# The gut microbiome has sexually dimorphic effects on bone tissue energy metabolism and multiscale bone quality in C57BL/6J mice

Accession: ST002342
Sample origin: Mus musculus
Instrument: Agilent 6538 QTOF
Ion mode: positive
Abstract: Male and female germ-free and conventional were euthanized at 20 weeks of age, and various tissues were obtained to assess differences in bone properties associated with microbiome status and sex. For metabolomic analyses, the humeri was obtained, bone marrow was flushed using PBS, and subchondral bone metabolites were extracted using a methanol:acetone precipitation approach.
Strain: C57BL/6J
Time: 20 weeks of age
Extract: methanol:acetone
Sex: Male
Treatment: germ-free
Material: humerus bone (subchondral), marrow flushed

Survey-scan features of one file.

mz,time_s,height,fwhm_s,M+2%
100.109,11,3.4e4,42,-
103.127,11,2.3e4,41,-
294.932,11,2.0e4,39,-
217.097,11,6.9e3,19,-
498.891,11,6.8e3,8,-
184.972,11,6.7e3,7,-
105.951,13,4.8e4,40,-
162.123,13,1.0e4,41,-
108.077,13,1.0e4,40,-
226.152,13,9.3e3,41,-
162.992,13,9.0e3,11,-
158.959,14,2.6e4,39,-
122.095,15,1.7e5,35,-
136.110,15,4.4e4,42,-
137.110,15,1.1e4,41,-
148.110,15,8.5e3,42,-
226.948,17,4.2e4,31,-
135.001,17,9.5e3,40,-
212.140,17,9.2e3,41,-
102.127,18,2.7e5,33,-
138.101,18,1.1e4,31,-
261.128,20,9.0e3,34,-
498.899,20,7.3e3,8,-
362.924,21,9.5e3,26,-
162.996,21,9.0e3,33,-
132.984,25,8.6e3,40,-
150.123,26,2.1e4,41,-
217.103,30,7.4e3,7,-
184.977,40,8.0e3,31,-
553.251,51,3.9e4,5,-
659.281,51,3.9e4,5,-
453.312,51,2.1e4,5,-
682.358,51,1.9e4,5,-
425.281,51,1.8e4,5,-
419.179,52,3.1e4,5,-
433.251,52,2.3e4,5,-
521.299,54,1.3e5,5,-
550.620,54,1.2e4,4,-
560.407,59,1.5e6,4,-
460.262,59,9.4e5,7,-
516.380,59,7.6e5,4,-
625.385,60,5.3e6,5,5
581.363,60,3.5e6,8,-
537.333,60,2.3e6,5,5
604.438,60,1.6e6,5,8
648.459,60,1.6e6,5,5
493.306,60,1.3e6,5,-
576.401,60,9.5e5,7,-
851.391,60,8.0e5,8,16
415.208,60,7.9e5,7,-
532.379,60,4.5e5,7,-
449.279,60,3.4e5,7,-
119.082,60,2.1e5,7,-
488.352,60,1.6e5,5,-
595.374,60,1.5e5,5,-
597.336,60,1.4e5,20,-
551.346,60,8.9e4,5,-
405.255,60,8.6e4,7,-
553.308,60,5.9e4,16,-
245.133,62,1.4e6,7,-
620.428,62,1.4e6,7,-
683.421,62,2.5e5,7,-
124.086,62,2.2e5,12,-
641.358,62,2.1e5,8,-
639.395,62,1.6e5,7,-
676.493,62,6.9e4,7,-
669.410,63,3.6e6,7,8
664.453,63,1.4e6,8,9
289.155,63,6.5e5,10,-
438.187,63,4.0e5,12,-
685.386,63,2.8e5,7,-
488.290,63,1.4e5,12,-
720.515,63,1.0e5,5,-
437.307,63,5.5e4,10,-
632.467,63,4.2e4,19,-
453.164,64,5.9e4,15,-
122.095,66,2.3e5,15,-
727.449,66,1.5e5,11,-
312.230,66,9.8e4,14,-
708.476,67,8.3e5,12,10
722.495,67,7.6e4,10,-
764.539,67,5.4e4,8,-
713.437,69,1.7e6,12,9
102.127,69,3.0e5,25,-
729.410,69,2.7e5,8,16
231.117,69,3.0e4,7,-
560.407,71,7.6e5,11,-
628.336,71,2.9e5,26,-
562.417,71,5.4e4,8,-
772.483,73,3.5e4,5,-
794.551,74,7.1e4,34,-
766.521,74,5.1e4,10,-
773.431,75,1.3e5,15,-
618.446,75,6.7e4,8,-
243.117,75,3.4e4,10,-
578.406,75,2.8e4,8,-
604.438,77,1.7e6,10,8
780.536,77,8.8e5,11,11
639.404,78,4.5e4,10,-
634.445,78,4.0e4,10,-
648.459,79,3.1e6,8,8
662.473,79,1.4e5,8,-
356.256,79,7.6e4,18,-
627.387,79,6.6e4,8,-
622.431,79,5.1e4,10,-
706.497,82,1.4e5,11,-
116.106,82,6.7e4,46,-
838.583,82,6.0e4,12,-
321.123,82,2.3e4,15,-
444.272,82,2.1e4,11,-
692.488,84,2.2e6,12,9
824.562,84,4.4e5,12,13
706.506,84,1.4e5,8,-
684.431,84,3.2e4,5,-
720.515,84,2.5e4,5,-
669.410,85,1.3e6,10,8
664.453,85,9.5e5,10,9
685.386,85,2.6e5,10,14
333.182,86,4.1e4,18,-
319.132,86,2.7e4,23,-
214.136,89,9.4e5,82,-
750.525,89,1.1e5,16,-
736.510,90,1.4e6,18,10
727.449,90,1.1e5,11,-
722.495,90,7.4e4,11,-
743.425,90,2.3e4,7,-
713.437,92,1.4e6,11,9
709.486,92,3.5e5,11,-
729.410,92,2.5e5,12,17
319.169,92,2.2e4,8,-
363.155,94,2.5e4,33,-
841.566,96,4.9e4,26,-
173.076,96,2.3e4,22,-
215.139,97,9.6e4,83,-
771.478,99,1.1e5,12,-
766.521,99,5.6e4,16,-
787.450,99,1.9e4,10,-
773.440,100,1.8e5,19,17
757.458,101,1.2e6,12,10
752.509,101,6.0e5,14,10
825.451,101,1.8e4,8,-
783.551,101,1.7e4,10,-
478.313,105,5.3e4,27,-
304.292,105,1.0e4,14,-
537.333,105,9.2e3,11,-
217.103,107,5.3e5,26,-
340.355,107,6.9e4,14,-
324.241,107,2.1e4,30,-
312.322,108,2.7e4,31,-
368.417,108,1.3e4,14,-
472.429,108,1.1e4,11,-
815.500,109,9.3e4,14,-
810.551,109,3.9e4,16,-
839.580,109,2.0e4,20,-
831.477,109,1.3e4,8,-
509.252,109,1.2e4,14,-
103.092,109,1.0e4,7,-
796.533,111,3.2e5,16,12
372.238,111,4.9e4,31,-
801.487,112,9.8e5,12,11
817.457,112,1.0e5,23,19
869.477,112,1.4e4,10,-
827.571,112,1.0e4,5,-
358.222,115,3.0e4,30,-
284.290,115,2.5e4,31,-
123.054,116,4.0e4,12,-
203.011,116,1.3e4,7,-
284.203,118,8.8e4,16,-
239.142,118,8.1e4,18,-
912.616,118,6.7e4,30,17
197.001,118,4.0e4,18,-
430.259,118,1.2e4,15,-
882.602,120,3.9e4,11,-
407.182,120,3.7e4,22,-
218.982,120,2.3e4,19,-
854.571,120,1.7e4,33,-
130.155,120,1.4e4,27,-
926.627,120,1.2e4,19,-
553.275,120,1.1e4,8,-
868.586,122,2.6e5,12,16
840.558,122,1.3e5,38,14
859.529,122,9.5e4,12,-
230.245,122,2.1e4,44,-
845.516,123,7.9e5,11,13
434.250,123,7.6e4,8,-
861.487,123,5.3e4,38,22
913.503,123,1.4e4,5,-
337.123,123,1.2e4,7,-
135.001,124,1.4e4,42,-
261.128,126,2.0e6,18,2
956.642,126,2.3e4,19,-
328.230,128,5.0e4,15,-
283.172,128,2.0e4,15,-
245.133,128,1.2e4,42,-
758.464,128,9.3e3,7,-
634.865,128,9.3e3,11,-
430.908,130,1.9e4,29,-
903.555,131,7.8e4,11,-
463.274,131,4.3e4,11,-
597.302,131,1.0e4,10,-
